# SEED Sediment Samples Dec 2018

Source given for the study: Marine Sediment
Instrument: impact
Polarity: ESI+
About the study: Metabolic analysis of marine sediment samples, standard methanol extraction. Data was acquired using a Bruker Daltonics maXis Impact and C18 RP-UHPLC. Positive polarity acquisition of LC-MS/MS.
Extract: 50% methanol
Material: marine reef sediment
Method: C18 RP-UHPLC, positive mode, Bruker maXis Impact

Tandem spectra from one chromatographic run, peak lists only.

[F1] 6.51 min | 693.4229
strong (50-100%)	693.4203
medium (15-50%)	690.4101
weak (0-15%)	87.0451,89.0595,101.0587,133.0846,177.1118,307.2616,308.2664,481.2554,602.0190,602.3564,627.3806,632.0460,646.0461,646.3795,646.7132,647.0540,675.4041,675.7275,676.0776,690.0750,690.5272,690.7420,690.9088,691.0775,691.4126,691.7385

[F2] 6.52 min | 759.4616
strong (50-100%)	759.4602
weak (0-15%)	89.0589,95.0844,101.0567,133.0854,145.0837,177.1119,245.2272,307.2623,308.2658,693.4217,693.9247,694.4357,734.4404,734.7822,756.4474,756.9514,757.4561

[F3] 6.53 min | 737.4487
strong (50-100%)	737.4477
weak (0-15%)	81.0691,89.0596,95.0824,127.0759,133.0850,177.1127,245.2238,263.2332,307.2628,308.2670,525.2906,671.4146,671.9185,672.4050,690.0765,690.4100,719.4169,734.0983,734.4385,734.7646,734.9357,735.1038,735.4358

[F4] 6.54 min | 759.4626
strong (50-100%)	759.4601
weak (0-15%)	87.0428,89.0589,95.0850,107.0843,109.0990,123.1169,133.0844,134.0887,177.1115,245.2274,307.2625,308.2646,481.2660,693.4229,693.9241,694.4266,734.1066,734.4429,756.4641,756.9553,757.4446,757.9534

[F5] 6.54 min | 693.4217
strong (50-100%)	693.4210
medium (15-50%)	690.4117
weak (0-15%)	81.0697,87.0427,89.0587,131.0697,133.0846,144.0788,177.1113,211.1673,307.2614,308.2656,627.3858,627.8867,646.0500,646.3777,646.7203,647.0530,675.4097,675.7289,676.0637,689.7466,690.0738,690.7418,690.9283,691.0768,691.4127,691.7487

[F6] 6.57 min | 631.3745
strong (50-100%)	631.3734
weak (0-15%)	89.0581,121.1000,133.0851,158.9631,166.0863,307.2625,308.2632,319.2398,350.2303,372.2512,393.2161,525.2838,581.3210,587.3405,588.0145,588.6797,613.3455,627.8813,628.3848,629.3618,629.6968

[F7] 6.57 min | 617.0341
strong (50-100%)	540.0057,617.0322
medium (15-50%)	393.9713,475.9888,477.9890,558.0148
weak (0-15%)	89.0568,128.9526,133.0850,177.1093,245.9388,269.9386,289.9419,307.2637,331.9561,333.9499,351.9632,371.9650,413.9807,415.9712,455.9867,458.0047,481.2576,525.2844,573.0070,573.3389,614.6844,615.3620

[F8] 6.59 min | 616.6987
strong (50-100%)	540.0063,616.6989
medium (15-50%)	393.9731,455.9840,477.9913,558.0228
weak (0-15%)	89.0596,133.0836,269.9367,289.9420,290.9270,307.2605,308.2710,331.9536,349.9731,351.9612,353.9581,373.9631,391.9659,411.9786,413.9743,415.9681,457.9865,475.9962,496.0003,572.6760,573.3393,615.0247

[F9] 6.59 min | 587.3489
strong (50-100%)	587.3467
medium (15-50%)	307.2634
weak (0-15%)	89.0625,133.0880,558.0212,585.3309

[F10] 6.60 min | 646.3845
strong (50-100%)	646.3849
medium (15-50%)	213.1827,307.2631,644.0150,644.3745,644.8815

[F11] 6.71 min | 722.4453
strong (50-100%)	722.4419
weak (0-15%)	109.1016,133.0837,307.2646,308.2683,656.4050,656.9051,657.4098,657.9072,720.0781

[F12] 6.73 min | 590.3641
strong (50-100%)	590.3638
weak (0-15%)	81.0683,89.0585,109.1010,133.0848,307.2624,308.2657,524.3239,533.3098,533.8143,587.3564

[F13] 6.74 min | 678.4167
strong (50-100%)	678.4163
weak (0-15%)	90.9757,128.9525,133.0860,177.1089,200.9522,263.2384,307.2587,308.2639,371.1658,404.2353,590.3535,612.3806,612.8787,613.3463,634.3986,658.0565,675.4045

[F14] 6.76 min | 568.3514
strong (50-100%)	568.3495
weak (0-15%)	89.0596,95.0862,161.1234,226.9499,245.2240,307.2632,308.2600,371.1671,502.3104,565.8389,566.3323

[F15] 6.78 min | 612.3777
strong (50-100%)	612.3777
weak (0-15%)	89.0581,133.0842,284.1993,307.2640,308.2667,546.3405,609.3701,610.3693

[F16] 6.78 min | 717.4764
strong (50-100%)	717.4769
weak (0-15%)	603.3757

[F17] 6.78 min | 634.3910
strong (50-100%)	634.3907
medium (15-50%)	631.4327
weak (0-15%)	89.0603,133.0859,177.1134,195.1204,307.2635,308.2675,350.2407,568.3483,568.8602,630.4310,631.8811,632.4350

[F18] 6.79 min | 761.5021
strong (50-100%)	761.5032
weak (0-15%)	226.9501,647.4058,758.4689,759.4539

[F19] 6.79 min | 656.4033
strong (50-100%)	656.4022
weak (0-15%)	307.2603,309.2797,590.3698,590.8652,612.3814,653.3792

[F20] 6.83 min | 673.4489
strong (50-100%)	673.4481
weak (0-15%)	200.9503,226.9498,227.2005,262.9206,670.4171,671.0609

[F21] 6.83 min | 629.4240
strong (50-100%)	629.4236
weak (0-15%)	133.0907,226.9548,227.2001,626.8439,627.3730

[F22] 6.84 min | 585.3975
strong (50-100%)	585.3960
weak (0-15%)	227.2000,228.2000,582.3600

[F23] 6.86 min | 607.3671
strong (50-100%)	607.3668
weak (0-15%)	89.0575,133.0840,200.9498,227.2005,228.2036,307.2616,333.1892,507.7774,541.3265,541.8250,604.3651

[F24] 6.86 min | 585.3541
strong (50-100%)	585.3537
weak (0-15%)	133.0861,227.1991,228.2027,519.3110,519.8137,582.3456,582.8442

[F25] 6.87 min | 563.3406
strong (50-100%)	563.3404
weak (0-15%)	227.2005,228.2042

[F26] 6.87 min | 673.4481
strong (50-100%)	673.4492
weak (0-15%)	158.9625,200.9484,541.3369,541.8302,563.8447,607.3663,607.8655,670.4015

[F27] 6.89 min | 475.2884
strong (50-100%)	475.2879
medium (15-50%)	227.2003
weak (0-15%)	89.0593,133.0847,228.2042,472.2801,472.7812

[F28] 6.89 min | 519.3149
strong (50-100%)	519.3144
weak (0-15%)	133.0854,177.1123,227.2000,228.2030,453.2746,453.7737,516.3115,516.8055

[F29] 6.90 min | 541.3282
strong (50-100%)	541.3267
weak (0-15%)	89.0590,128.9513,227.2008,228.2022,431.2598,453.2723,453.7834,475.2893,475.7886,538.8005

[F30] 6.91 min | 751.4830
strong (50-100%)	751.4832
weak (0-15%)	751.8488

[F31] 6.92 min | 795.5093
strong (50-100%)	795.5098

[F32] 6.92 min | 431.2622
strong (50-100%)	227.1999,431.2617
weak (0-15%)	89.0600,95.0838,133.0846,139.0490,161.0635,174.0723,177.1090,189.0440,196.0850,205.0900,228.2033,233.0718,240.1103,251.0813,274.1630,277.0950,321.1226,428.2566,428.7527

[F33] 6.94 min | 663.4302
strong (50-100%)	663.4307
weak (0-15%)	463.2531

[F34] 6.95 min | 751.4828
strong (50-100%)	751.4823
weak (0-15%)	619.4020

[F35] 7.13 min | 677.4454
strong (50-100%)	677.4470
weak (0-15%)	137.1330,158.9630,200.9496,425.8228,585.9241,674.4246

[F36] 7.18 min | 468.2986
strong (50-100%)	468.2984
weak (0-15%)	89.0597,128.9518,140.0677,227.1998

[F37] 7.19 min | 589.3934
strong (50-100%)	589.3919
weak (0-15%)	587.3536

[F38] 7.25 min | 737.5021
strong (50-100%)	737.5032
weak (0-15%)	128.9530,200.9524,216.9223,226.9512,262.9230,678.7126,714.7580,735.4420

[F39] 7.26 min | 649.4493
strong (50-100%)	649.4506
weak (0-15%)	200.9519,297.7000,647.8899

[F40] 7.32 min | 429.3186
strong (50-100%)	429.3181
weak (0-15%)	90.9742,128.9536,158.9648,226.9514,311.2966,312.2976

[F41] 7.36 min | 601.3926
strong (50-100%)	601.3929
weak (0-15%)	158.9660,200.9502,262.9217,319.1718,343.2199,599.3769

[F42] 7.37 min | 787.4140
strong (50-100%)	787.4146
weak (0-15%)	158.9603,208.8916,226.9506,264.9333

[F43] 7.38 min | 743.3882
strong (50-100%)	743.3837
weak (0-15%)	200.9500,216.9231,226.9500,443.2321,699.0858,741.4807

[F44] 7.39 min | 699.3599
strong (50-100%)	699.3596
weak (0-15%)	158.9620,226.9511,657.3560

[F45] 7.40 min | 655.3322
strong (50-100%)	655.3339
weak (0-15%)	158.9601,190.9185,200.9514,216.9223,651.9070,652.4366,653.4211

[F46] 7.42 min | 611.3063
strong (50-100%)	611.3074
weak (0-15%)	158.9627,200.9504

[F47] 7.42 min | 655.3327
strong (50-100%)	655.3350
weak (0-15%)	128.9533,133.0842,158.9642,200.9507,307.2616,611.0290,653.3996

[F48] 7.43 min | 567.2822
strong (50-100%)	567.2809
weak (0-15%)	158.9619,226.9509

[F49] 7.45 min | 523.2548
strong (50-100%)	523.2549
weak (0-15%)	227.2029

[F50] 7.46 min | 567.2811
strong (50-100%)	567.2814
weak (0-15%)	133.0869,158.9645,226.9502,307.2623,563.8550,564.3658

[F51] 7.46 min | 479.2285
strong (50-100%)	479.2281
weak (0-15%)	80.9469
